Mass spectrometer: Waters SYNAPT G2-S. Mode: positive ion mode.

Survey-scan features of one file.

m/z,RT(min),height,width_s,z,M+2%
771.563,10.53,4.3e2,51,-,-
703.539,10.53,4.2e2,8,-,-
324.062,10.55,1.0e3,18,-,-
123.044,10.55,5.0e2,44,-,-
691.490,10.55,4.6e2,18,-,-
906.693,10.55,4.2e2,7,-,-
705.498,10.55,4.1e2,8,-,-
335.021,10.55,3.8e2,22,-,-
860.666,10.56,2.5e3,4,1,32
429.235,10.56,5.1e2,7,-,-
810.605,10.56,3.7e2,11,1,-
914.676,10.58,4.6e3,10,1,19
816.637,10.58,1.9e3,4,1,-
447.404,10.58,1.3e3,5,1,-
484.933,10.58,8.8e2,8,-,-
255.065,10.58,5.1e2,39,-,-
745.545,10.58,3.7e2,13,-,-
365.136,10.60,5.8e2,73,-,-
504.438,10.60,4.8e2,5,-,-
772.615,10.62,2.1e3,4,1,-
533.310,10.62,6.4e2,15,-,-
424.997,10.62,4.8e2,46,-,-
709.414,10.62,3.9e2,39,-,-
728.585,10.63,2.0e3,4,1,-
891.578,10.63,9.2e2,7,1,-
935.600,10.63,5.9e2,7,-,-
684.561,10.65,2.1e3,4,-,-
420.042,10.65,1.5e3,47,-,-
434.360,10.65,5.3e2,10,-,-
733.515,10.65,5.3e2,15,-,-
703.551,10.65,4.9e2,16,-,-
694.634,10.67,4.6e2,56,-,-
700.578,10.67,4.0e2,9,-,-
640.534,10.69,1.4e3,6,1,-
831.577,10.69,7.4e2,9,1,-
361.014,10.69,5.4e2,35,-,-
468.959,10.69,4.8e2,26,-,-
398.968,10.69,3.5e2,10,-,-
647.450,10.69,3.5e2,5,-,-
684.202,10.70,2.7e3,13,1,-
596.510,10.70,1.6e3,4,-,-
687.201,10.70,7.1e2,15,-,-
440.970,10.70,6.1e2,27,-,-
150.113,10.70,3.4e2,29,-,-
658.509,10.70,3.4e2,26,-,-
626.659,10.72,3.2e3,16,1,9
552.483,10.72,1.4e3,4,-,-
847.554,10.72,1.4e3,11,1,28
367.022,10.72,7.9e2,40,-,-
911.656,10.72,5.2e2,4,-,-
351.140,10.72,4.1e2,41,-,-
747.589,10.72,3.4e2,9,-,-
635.488,10.74,3.3e3,9,2,-
447.403,10.74,1.3e3,7,-,-
787.551,10.74,8.5e2,9,1,-
626.976,10.74,5.8e2,8,2,-
768.705,10.74,4.7e2,38,-,-
766.689,10.74,4.1e2,13,-,-
891.670,10.74,3.8e2,37,-,-
746.553,10.74,3.5e2,10,-,-
803.527,10.75,1.9e3,9,1,-
686.201,10.75,1.7e3,11,-,-
455.313,10.75,1.1e3,11,1,-
345.040,10.75,7.4e2,27,-,-
446.978,10.75,5.1e2,18,-,-
467.458,10.75,4.4e2,17,-,-
435.199,10.75,4.3e2,31,-,-
695.591,10.75,4.0e2,10,-,-
325.055,10.75,3.8e2,26,-,-
187.144,10.75,3.8e2,70,-,-
605.386,10.75,3.5e2,29,-,-
323.058,10.78,5.5e3,43,-,-
471.287,10.78,1.2e3,5,1,-
340.084,10.78,1.0e3,34,1,-
870.739,10.78,4.3e2,23,-,-
793.595,10.78,4.2e2,22,-,-
661.538,10.78,4.1e2,8,-,-
761.602,10.78,4.0e2,12,-,-
703.550,10.78,3.4e2,6,-,-
743.525,10.80,1.2e3,11,1,-
871.662,10.80,1.0e3,5,-,-
533.313,10.80,8.2e2,13,-,-
462.952,10.80,6.4e2,29,-,-
703.489,10.80,4.0e2,25,-,-
733.506,10.80,3.6e2,13,-,-
734.532,10.80,3.6e2,24,-,-
759.502,10.82,2.3e3,9,1,24
500.908,10.82,7.9e2,29,-,-
700.502,10.82,5.9e2,5,-,-
700.523,10.82,5.5e2,10,-,-
722.548,10.82,4.2e2,41,-,-
561.360,10.82,3.9e2,56,-,-
702.534,10.82,3.7e2,26,-,-
627.430,10.82,3.5e2,6,-,-
645.468,10.83,6.3e2,10,-,-
814.590,10.83,5.5e2,11,-,-
719.516,10.83,4.8e2,19,-,-
718.562,10.83,3.7e2,9,-,-
610.184,10.85,6.1e3,7,1,44
466.535,10.85,9.6e2,6,-,-
733.529,10.85,5.8e2,10,-,-
677.517,10.85,5.5e2,8,-,-
744.538,10.85,4.4e2,11,-,-
588.555,10.85,4.0e2,16,-,-
382.996,10.87,9.4e2,46,-,-
703.497,10.87,3.6e2,10,-,-
789.597,10.87,3.5e2,14,-,-
565.568,10.89,5.6e2,11,-,-
871.655,10.89,5.3e2,9,-,-
621.360,10.89,5.3e2,17,-,-
665.387,10.89,5.0e2,14,-,-
839.633,10.89,4.6e2,9,-,-
797.629,10.89,4.3e2,7,-,-
228.204,10.89,4.1e2,52,-,-
748.553,10.89,3.6e2,14,-,-
694.546,10.90,6.2e3,8,1,11
715.475,10.90,2.8e3,9,1,19
655.476,10.90,2.0e3,10,1,-
699.501,10.90,1.6e3,9,-,-
650.520,10.90,1.5e3,12,1,-
671.450,10.90,1.5e3,12,1,-
677.438,10.90,1.0e3,5,-,-
747.569,10.90,5.8e2,10,-,-
326.381,10.90,3.8e2,11,-,-
884.665,10.92,1.8e3,4,-,-
661.465,10.92,1.1e3,4,1,-
587.549,10.92,1.0e3,9,-,-
565.563,10.92,8.3e2,8,-,-
522.473,10.92,6.8e2,6,1,-
505.445,10.92,5.0e2,8,-,-
421.046,10.92,4.2e2,40,-,-
468.962,10.92,4.2e2,28,-,-
593.417,10.92,4.0e2,13,-,-
865.676,10.92,3.7e2,59,-,-
703.454,10.94,9.3e2,5,-,-
687.479,10.94,4.9e2,8,-,-
787.584,10.94,4.9e2,40,-,-
603.522,10.94,4.8e2,7,-,-
683.516,10.94,4.2e2,25,-,-
682.528,10.94,3.7e2,7,-,-
733.517,10.95,5.9e2,23,1,-
739.576,10.97,1.1e3,8,-,-
656.494,10.97,6.8e2,5,-,-
627.423,10.97,6.1e2,11,-,-
594.371,10.97,4.1e2,24,-,-
840.639,10.99,2.1e3,6,1,-
301.075,10.99,5.5e2,19,-,-
813.604,10.99,4.4e2,27,-,-
780.705,10.99,4.0e2,80,-,-
792.667,11.01,5.8e2,19,-,-
536.614,11.01,5.2e2,11,-,-
871.742,11.01,3.7e2,45,-,-
799.637,11.01,3.5e2,8,-,-
611.450,11.02,7.8e2,11,1,-
964.767,11.02,6.2e2,19,1,-
714.588,11.02,5.8e2,11,-,-
801.635,11.02,5.5e2,13,-,-
473.308,11.02,5.4e2,30,-,-
813.598,11.02,4.3e2,33,-,-
839.288,11.02,4.0e2,23,-,-
649.485,11.02,3.4e2,18,-,-
664.509,11.05,3.1e3,11,2,-
583.405,11.05,5.9e2,17,-,-
827.649,11.05,5.7e2,25,1,-
776.618,11.05,5.5e2,9,-,-
761.569,11.05,5.1e2,36,-,-
820.561,11.05,5.0e2,24,-,-
550.417,11.05,4.8e2,50,-,-
509.455,11.05,4.7e2,12,-,-
494.354,11.05,4.0e2,17,-,-
506.187,11.05,4.0e2,47,-,-
771.606,11.05,3.9e2,23,1,-
500.910,11.05,3.8e2,17,-,-
791.594,11.05,3.7e2,9,-,-
451.173,11.05,3.5e2,56,-,-
672.540,11.07,4.6e2,16,-,-
482.404,11.07,4.5e2,34,-,-
790.581,11.07,3.9e2,7,-,-
796.613,11.09,2.7e3,4,1,18
612.556,11.09,1.3e3,7,-,-
793.587,11.09,3.7e2,11,-,-
789.635,11.10,5.8e2,35,1,-
746.552,11.10,5.6e2,8,-,-
868.642,11.12,4.7e2,12,-,-
700.521,11.12,3.8e2,12,1,-
146.981,11.12,3.6e2,58,-,-
485.303,11.14,4.2e3,18,-,-
469.329,11.14,3.6e3,16,1,-
487.305,11.14,7.3e2,16,-,-
283.263,11.14,5.5e2,51,-,-
447.347,11.14,4.6e2,19,-,-
746.539,11.14,4.0e2,23,-,-
561.361,11.14,3.6e2,35,-,-
598.628,11.15,4.5e3,12,1,12
682.512,11.15,6.8e2,33,-,-
621.363,11.15,5.5e2,31,-,-
656.491,11.15,3.9e2,15,-,-
752.588,11.17,3.2e3,4,-,-
487.300,11.17,4.8e2,11,-,-
512.414,11.19,4.2e2,9,-,-
521.392,11.19,4.1e2,5,-,-
704.550,11.19,3.9e2,41,-,-
828.666,11.19,3.6e2,9,-,-
486.306,11.21,1.2e3,19,-,-
720.523,11.21,6.9e2,27,-,-
149.074,11.21,5.0e2,10,-,-
788.587,11.21,4.9e2,21,-,-
610.182,11.22,4.6e2,12,-,-
815.596,11.22,3.7e2,28,-,-
618.563,11.22,3.5e2,13,-,-
762.219,11.24,3.9e2,20,-,-
728.599,11.24,3.7e2,26,-,-
639.490,11.24,3.7e2,18,-,-
815.652,11.24,3.7e2,37,-,-
580.515,11.26,5.9e2,7,-,-
575.491,11.26,5.4e2,9,-,-
689.494,11.26,5.1e2,11,-,-
537.537,11.26,5.1e2,5,-,-
698.597,11.26,5.0e2,14,-,-
770.565,11.26,4.9e2,15,-,-
626.661,11.26,4.6e2,35,-,-
388.394,11.26,4.5e2,92,-,-
708.562,11.27,2.8e3,5,1,-
448.377,11.27,1.6e3,7,-,-
131.064,11.27,1.1e3,200,-,-
464.351,11.27,8.8e2,5,1,-
559.517,11.27,7.8e2,9,1,-
717.564,11.27,4.5e2,31,-,-
718.562,11.27,3.8e2,17,-,-
284.331,11.29,1.0e3,76,-,-
522.384,11.29,5.8e2,22,-,-
526.431,11.29,4.3e2,29,-,-
745.592,11.29,3.8e2,8,-,-
758.220,11.32,2.2e3,21,1,-
719.521,11.32,1.2e3,37,-,-
703.547,11.32,7.8e2,26,-,-
621.452,11.32,7.7e2,25,-,-
733.537,11.32,7.5e2,20,-,-
732.523,11.32,7.2e2,13,1,-
465.333,11.32,6.9e2,5,-,-
813.638,11.32,6.0e2,45,-,-
731.521,11.32,5.7e2,23,-,-
672.525,11.32,4.8e2,11,-,-
792.707,11.32,4.7e2,28,-,-
806.720,11.32,4.5e2,27,-,-
863.644,11.32,4.0e2,8,-,-
761.227,11.32,3.8e2,19,-,-
351.099,11.32,3.6e2,24,-,-
766.687,11.32,3.5e2,11,-,-
738.578,11.34,5.6e2,9,-,-
553.369,11.34,4.5e2,7,-,-
694.532,11.35,1.1e3,13,1,-
826.627,11.35,8.1e2,32,-,-
745.538,11.35,5.5e2,34,-,-
698.590,11.37,4.7e2,34,-,-
622.452,11.37,4.2e2,34,-,-
593.417,11.39,7.1e3,7,1,15
664.535,11.39,2.0e3,4,1,-
760.222,11.39,1.2e3,21,-,-
605.474,11.39,4.2e2,16,-,-
782.587,11.39,4.2e2,9,-,-
337.104,11.39,3.9e2,38,-,-
548.445,11.39,3.8e2,9,-,-
744.541,11.39,3.5e2,12,-,-
230.141,11.39,3.4e2,47,-,-
577.443,11.41,3.4e3,8,1,12
693.530,11.41,2.4e3,13,2,-
572.488,11.41,2.3e3,9,1,-
383.316,11.41,1.4e3,11,1,-
691.491,11.41,9.4e2,15,1,-
734.538,11.41,4.6e2,14,-,-
863.632,11.41,4.0e2,8,-,-
499.320,11.41,3.6e2,11,-,-
556.441,11.42,4.9e2,61,-,-
594.367,11.42,4.6e2,18,-,-
493.355,11.42,4.4e2,15,-,-
313.185,11.42,4.3e2,32,-,-
871.746,11.42,4.3e2,6,-,-
469.329,11.44,2.5e3,5,1,-
621.445,11.44,6.8e2,17,-,-
675.519,11.44,4.2e2,21,-,-
485.302,11.46,3.6e3,5,1,13
700.572,11.46,5.5e2,14,-,-
607.391,11.47,1.9e3,7,1,-
731.491,11.47,1.6e3,6,1,-
551.329,11.47,7.4e2,7,1,-
542.566,11.47,6.1e2,7,-,-
914.677,11.47,5.0e2,70,-,-
600.521,11.47,4.0e2,20,-,-
705.504,11.49,1.1e3,18,-,-
680.482,11.49,9.1e2,5,1,-
722.505,11.49,6.8e2,6,-,-
495.267,11.49,6.1e2,6,-,-
605.479,11.49,5.2e2,12,1,83
736.542,11.49,4.8e2,5,-,-
594.457,11.49,4.2e2,25,-,-
828.648,11.49,4.1e2,18,-,-
250.178,11.49,3.6e2,25,-,-
537.487,11.49,3.4e2,13,-,-
721.506,11.51,1.2e3,8,1,-
708.511,11.51,6.5e2,8,1,-
217.105,11.51,6.1e2,17,-,-
481.472,11.51,4.9e2,9,-,-
684.574,11.51,4.5e2,7,-,-
954.742,11.51,3.8e2,29,-,-
1034.809,11.51,3.7e2,24,-,-
620.509,11.53,1.6e3,4,-,-
689.531,11.53,5.4e2,17,-,-
483.346,11.53,4.7e2,10,-,-
187.126,11.53,4.2e2,20,-,-
737.547,11.53,3.8e2,10,-,-
790.646,11.53,3.8e2,13,-,-
401.238,11.54,1.2e3,206,-,-
700.522,11.54,5.5e2,12,1,-
742.615,11.54,4.2e2,29,-,-
877.653,11.54,3.6e2,38,-,-
621.371,11.54,3.5e2,13,-,-
733.509,11.56,6.1e2,15,-,-
439.194,11.56,5.0e2,133,-,-
704.547,11.56,4.7e2,12,-,-
815.663,11.56,3.7e2,6,-,-
469.336,11.56,3.5e2,8,-,-
429.240,11.59,1.2e3,13,1,-
789.632,11.59,8.4e2,11,1,-
705.511,11.59,7.5e2,7,-,-
499.318,11.59,6.9e2,11,-,-
706.508,11.59,6.4e2,26,-,-
553.390,11.59,6.0e2,4,-,-
910.713,11.59,5.8e2,16,-,-
891.672,11.59,5.4e2,16,-,-
635.488,11.59,5.4e2,23,-,-
727.544,11.59,4.7e2,24,-,-
771.562,11.59,4.5e2,26,-,-
815.639,11.59,4.3e2,12,-,-
414.271,11.59,4.2e2,9,-,-
887.707,11.59,4.1e2,43,-,-
787.620,11.59,3.9e2,48,-,-
540.382,11.59,3.8e2,44,-,-
917.697,11.59,3.8e2,12,-,-
723.625,11.59,3.8e2,11,-,-
773.566,11.59,3.6e2,15,-,-
291.141,11.59,3.6e2,31,-,-
523.600,11.59,3.6e2,41,-,-
788.585,11.59,3.5e2,32,-,-
682.510,11.61,8.6e2,37,-,-
621.361,11.61,5.7e2,16,-,-
731.520,11.61,3.9e2,10,-,-
551.504,11.61,3.5e2,35,-,-
533.311,11.62,9.3e2,15,-,-
814.582,11.62,5.0e2,19,-,-
758.213,11.62,4.9e2,11,-,-
690.532,11.64,3.7e2,14,-,-
462.389,11.64,3.4e2,4,-,-
776.542,11.66,4.2e2,15,-,-
684.577,11.66,4.2e2,16,-,-
726.545,11.66,3.6e2,13,-,-
1019.774,11.67,7.6e3,4,1,17
327.253,11.67,6.7e3,5,1,-
1035.749,11.67,4.0e3,4,1,-
395.206,11.67,6.9e2,30,-,-
990.781,11.67,5.1e2,28,-,-
677.476,11.67,4.5e2,23,-,-
723.548,11.67,4.0e2,11,-,-
236.167,11.67,3.8e2,19,-,-
672.536,11.69,4.2e2,12,-,-
759.556,11.69,3.9e2,38,-,-
683.516,11.69,3.7e2,13,-,-
734.531,11.69,3.6e2,10,-,-
777.542,11.69,3.4e2,14,-,-
758.223,11.71,5.5e2,13,-,-
638.555,11.71,5.5e2,12,-,-
776.584,11.71,4.1e2,10,-,-
771.549,11.71,3.5e2,7,-,-
544.460,11.71,3.5e2,15,-,-
240.233,11.73,6.0e2,12,-,-
621.447,11.73,5.9e2,6,-,-
864.674,11.73,5.3e2,7,-,-
522.591,11.73,5.3e2,13,-,-
512.416,11.73,4.6e2,87,-,-
309.279,11.73,4.1e2,21,-,-
383.315,11.73,3.8e2,16,-,-
810.630,11.73,3.5e2,14,-,-
994.749,11.74,5.0e2,6,-,-
748.547,11.74,3.6e2,7,-,-
639.489,11.74,3.5e2,26,-,-
527.352,11.76,6.9e2,4,-,-
758.223,11.76,6.1e2,13,-,-
817.637,11.76,4.2e2,13,-,-
661.504,11.76,3.4e2,7,-,-
351.141,11.78,4.9e2,23,-,-
915.682,11.78,4.0e2,25,-,-
664.511,11.78,3.8e2,8,-,-
813.640,11.78,3.7e2,17,-,-
802.643,11.78,3.5e2,19,-,-
722.551,11.79,2.1e3,11,2,-
950.711,11.79,6.1e2,11,1,-
863.635,11.79,5.6e2,18,-,-
790.578,11.79,4.1e2,20,-,-
712.604,11.79,3.8e2,24,-,-
792.578,11.79,3.4e2,19,-,-
